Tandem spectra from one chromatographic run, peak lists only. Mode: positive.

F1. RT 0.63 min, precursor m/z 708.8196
Tall (> 50 %): 232.908 300.896 322.867 362.860 390.854 430.848 480.826
Medium (15–50 %): 368.883 458.842 548.816

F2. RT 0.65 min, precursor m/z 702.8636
Tall (> 50 %): 226.952
Medium (15–50 %): 90.977 158.964 362.926
Short (≤ 15 %): 294.939 430.914

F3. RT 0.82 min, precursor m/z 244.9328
Tall (> 50 %): 244.933
Medium (15–50 %): 88.979
Short (≤ 15 %): 90.977

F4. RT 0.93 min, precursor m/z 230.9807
Tall (> 50 %): 230.981
Medium (15–50 %): 169.079 213.086
Short (≤ 15 %): 141.000 214.090

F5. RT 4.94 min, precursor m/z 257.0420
Tall (> 50 %): 97.065 193.123 197.118 229.134
Medium (15–50 %): 95.086 109.065 113.060 179.107 225.077 239.127

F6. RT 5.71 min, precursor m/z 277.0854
Tall (> 50 %): 277.083
Short (≤ 15 %): 121.065 163.076 199.113 203.071 203.105 217.087 217.122 231.103 245.129

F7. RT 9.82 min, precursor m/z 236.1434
Tall (> 50 %): 236.143
Short (≤ 15 %): 152.107 159.065 180.101 207.104

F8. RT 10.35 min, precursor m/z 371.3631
Tall (> 50 %): 282.279
Medium (15–50 %): 90.092
Short (≤ 15 %): 243.103 371.364

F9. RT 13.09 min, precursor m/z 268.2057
Tall (> 50 %): 90.977 268.206
Medium (15–50 %): 158.964
Short (≤ 15 %): 172.978

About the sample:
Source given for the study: environmental samples
Instrument: Q Exactive
Preparation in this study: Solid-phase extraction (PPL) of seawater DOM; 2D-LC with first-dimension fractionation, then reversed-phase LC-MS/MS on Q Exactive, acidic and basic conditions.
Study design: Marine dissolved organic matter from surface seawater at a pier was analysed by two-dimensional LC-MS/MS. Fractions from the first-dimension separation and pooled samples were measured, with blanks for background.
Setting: surface seawater, pier
Material: seawater dissolved organic matter
Method: acidic mobile phase
Dataset: 2D-DOM I
